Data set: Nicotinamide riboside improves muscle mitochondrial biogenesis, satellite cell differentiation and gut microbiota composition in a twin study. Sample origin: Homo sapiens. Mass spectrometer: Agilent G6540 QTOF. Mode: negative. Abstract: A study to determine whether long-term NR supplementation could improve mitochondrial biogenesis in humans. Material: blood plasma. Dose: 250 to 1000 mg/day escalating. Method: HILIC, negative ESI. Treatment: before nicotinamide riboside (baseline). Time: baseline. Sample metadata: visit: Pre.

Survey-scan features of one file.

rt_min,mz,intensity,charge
1.03,294.984,2.3e3,-
1.03,455.002,2.1e3,-
1.03,500.994,1.8e3,-
1.03,564.998,1.8e3,-
1.03,458.992,1.7e3,-
1.03,242.988,1.7e3,-
1.03,118.993,1.7e3,-
1.03,468.993,1.7e3,-
1.03,496.993,1.6e3,-
1.03,372.998,1.6e3,-
1.03,410.992,1.6e3,-
1.04,178.051,8.3e4,1
1.04,112.986,7.8e4,1
1.04,103.040,2.1e4,1
1.04,162.983,4.1e3,-
1.04,144.992,3.5e3,-
1.04,129.055,3.4e3,-
1.04,408.993,2.7e3,-
1.04,368.992,2.6e3,-
1.04,422.998,2.5e3,-
1.04,416.998,2.3e3,-
1.04,291.001,2.3e3,-
1.04,406.994,2.1e3,-
1.04,450.994,2.1e3,-
1.04,354.990,2.1e3,-
1.04,350.992,2.1e3,-
1.04,432.994,2.1e3,-
1.04,400.994,2.1e3,-
1.04,462.999,2.0e3,-
1.04,336.992,2.0e3,-
1.04,499.000,1.9e3,-
1.04,230.988,1.9e3,-
1.04,130.993,1.9e3,-
1.04,452.998,1.8e3,-
1.04,280.988,1.8e3,-
1.04,402.993,1.8e3,-
1.04,514.998,1.8e3,-
1.04,449.001,1.8e3,-
1.04,548.999,1.7e3,1
1.04,316.994,1.7e3,-
1.04,388.998,1.7e3,-
1.04,486.998,1.7e3,-
1.04,660.998,1.7e3,-
1.04,614.998,1.6e3,-
1.04,352.993,1.6e3,-
1.04,717.515,1.6e3,-
1.04,538.999,1.6e3,-
1.04,330.992,1.5e3,-
1.04,680.999,1.5e3,-
1.04,677.001,1.5e3,-
1.05,344.987,2.1e3,-
1.05,302.991,2.1e3,-
1.05,386.992,1.9e3,-
1.05,601.001,1.7e3,-
1.05,430.993,1.6e3,-
1.05,364.999,1.6e3,-
1.05,180.990,1.6e3,-
1.05,262.992,1.6e3,-
1.05,596.999,1.6e3,-
1.05,252.993,1.5e3,-
1.07,195.052,1.7e3,-
1.10,115.040,6.3e3,-
1.14,588.330,1.7e3,-
1.15,568.362,2.2e3,-
1.17,566.346,5.0e3,1
1.18,531.002,1.6e3,-
1.19,368.994,2.1e3,-
1.20,564.331,5.8e3,1
1.20,632.318,1.6e3,-
1.20,418.991,1.6e3,-
1.20,384.993,1.5e3,-
1.22,540.331,1.2e4,1
1.22,608.319,2.9e3,1
1.23,530.304,2.0e3,-
1.24,612.330,3.7e3,1
1.26,588.331,7.2e3,1
1.26,590.346,3.9e3,1
1.27,568.361,1.2e4,1
1.27,636.348,1.8e3,1
1.29,566.346,2.4e4,1
1.29,634.333,3.2e3,1
1.29,586.315,2.2e3,-
1.29,556.315,1.9e3,1
1.29,1089.705,1.5e3,-
1.30,1087.693,1.7e3,1
1.31,294.986,1.9e3,-
1.31,1085.672,1.5e3,-
1.32,632.317,2.7e3,1
1.32,1083.660,2.1e3,-
1.33,564.331,2.5e4,1
1.34,1059.662,3.9e3,1
1.35,540.330,4.9e4,1
1.36,1035.662,5.8e3,1
1.36,480.309,2.3e3,-
1.37,608.318,4.4e3,1
1.37,530.301,2.7e3,-
1.39,538.314,4.3e3,1
1.41,606.301,1.5e3,-
1.43,584.356,2.3e3,-
1.43,318.986,1.8e3,-
